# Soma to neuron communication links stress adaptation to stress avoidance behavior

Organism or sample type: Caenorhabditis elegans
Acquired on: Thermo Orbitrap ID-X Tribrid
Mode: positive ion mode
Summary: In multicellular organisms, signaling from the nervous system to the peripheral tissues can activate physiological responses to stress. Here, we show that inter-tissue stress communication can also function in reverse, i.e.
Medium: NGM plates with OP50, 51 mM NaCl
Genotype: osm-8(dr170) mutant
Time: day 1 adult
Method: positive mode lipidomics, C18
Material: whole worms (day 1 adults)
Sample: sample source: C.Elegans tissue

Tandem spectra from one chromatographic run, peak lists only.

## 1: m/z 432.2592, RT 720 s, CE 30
52.0736   33
78.0040   39
82.8890   36
88.1120   100

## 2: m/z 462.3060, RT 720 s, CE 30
59.0605   100
252.8479   91
323.1743   95
343.9917   87
403.0675   86
443.1945   90

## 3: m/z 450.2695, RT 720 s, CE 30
60.0807   44
71.6143   40
88.1119   100
281.6438   39
363.6407   44

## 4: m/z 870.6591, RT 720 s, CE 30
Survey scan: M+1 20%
166.0513   6
184.0729   100
185.0760   14
204.1147   6
220.9355   6
464.3183   6

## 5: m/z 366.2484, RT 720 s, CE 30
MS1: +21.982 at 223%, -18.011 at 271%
51.6006   86
55.0979   89
60.8685   85
75.0375   100
302.2818   92

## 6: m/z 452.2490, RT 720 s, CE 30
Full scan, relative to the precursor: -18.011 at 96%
89.0601   100
199.8731   75
223.9252   88
251.2771   87

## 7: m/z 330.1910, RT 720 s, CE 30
51.1035   100
92.5802   98
125.5320   89
248.8737   100

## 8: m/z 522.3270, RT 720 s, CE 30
99.0436   12
365.3424   19
381.1419   10
382.3685   23
422.4005   100

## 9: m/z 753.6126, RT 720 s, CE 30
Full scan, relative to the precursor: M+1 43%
184.0733   100

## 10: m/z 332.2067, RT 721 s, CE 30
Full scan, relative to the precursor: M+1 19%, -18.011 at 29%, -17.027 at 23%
54.7642   48
76.7694   44
88.1119   100
107.8696   47
139.2764   41
158.1382   54

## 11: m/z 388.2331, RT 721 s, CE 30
85.9610   30
88.1118   100
144.8606   26
235.0172   27

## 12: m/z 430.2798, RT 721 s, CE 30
65.8842   52
88.1116   100
161.0041   56
167.0813   63

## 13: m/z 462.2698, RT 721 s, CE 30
59.0604   54
83.8403   57
88.1120   100
106.2368   51
276.3086   38

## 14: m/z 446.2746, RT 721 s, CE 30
88.1120   100
220.0391   53
260.8205   50
344.1734   47
427.2016   51
432.1516   50

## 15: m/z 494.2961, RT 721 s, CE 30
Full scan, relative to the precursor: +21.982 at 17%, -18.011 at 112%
84.2321   82
142.9958   84
155.2065   91
377.4294   100
416.0675   83

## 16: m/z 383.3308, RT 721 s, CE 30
50.9428   33
150.6573   27
295.5277   28
336.0648   25
383.3296   100

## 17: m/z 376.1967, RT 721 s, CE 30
88.1121   61
97.0644   60
99.0443   100
120.8727   53
141.1173   56
182.7953   49

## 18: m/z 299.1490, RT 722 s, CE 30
60.6736   100
74.6278   80
100.0564   98
138.9608   96
188.3067   87
201.6861   83

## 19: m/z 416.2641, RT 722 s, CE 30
67.5895   51
76.3392   43
81.1799   45
86.5661   39
88.1120   100
131.6995   35
147.9238   39
263.1169   37
288.6263   37

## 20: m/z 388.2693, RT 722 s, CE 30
52.8526   28
61.1883   28
61.6551   26
88.1120   100
111.3572   25
118.0749   25
130.7751   30

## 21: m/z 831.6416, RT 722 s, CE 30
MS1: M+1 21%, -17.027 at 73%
94.9262   3
146.9817   80
184.0732   65
185.0780   6
478.0152   4
627.5352   29
648.4924   5
649.5175   100
773.5065   36
806.7260   5

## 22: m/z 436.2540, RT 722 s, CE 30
61.2968   20
83.7923   17
104.4571   17
149.0228   100
149.5928   17
167.0341   31
211.6104   16
265.0135   18

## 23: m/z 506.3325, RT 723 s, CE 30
63.7374   48
88.1119   92
89.6522   47
103.1569   47
123.6968   58
250.2524   100

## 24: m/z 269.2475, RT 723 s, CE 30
104.9921   100
113.3537   84
152.4175   82
231.8104   76

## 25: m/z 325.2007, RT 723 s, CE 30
72.9434   77
89.0424   100
116.9853   78
139.0753   66

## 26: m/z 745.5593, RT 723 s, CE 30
86.0971   3
184.0732   100
339.2869   6
576.5076   20
602.5215   6
603.5250   10
604.5258   25

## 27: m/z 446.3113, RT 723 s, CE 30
82.5356   43
84.9658   38
88.1120   100
91.5971   31

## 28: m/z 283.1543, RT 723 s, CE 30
64.6413   75
68.2301   99
118.8472   86
123.0809   100

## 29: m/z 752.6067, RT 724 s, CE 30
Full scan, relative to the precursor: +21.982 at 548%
184.0731   100

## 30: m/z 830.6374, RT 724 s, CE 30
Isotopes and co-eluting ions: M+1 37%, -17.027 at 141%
137.8688   3
146.9816   5
184.0731   100
223.1106   4
373.0252   3
647.5072   5
772.5857   8
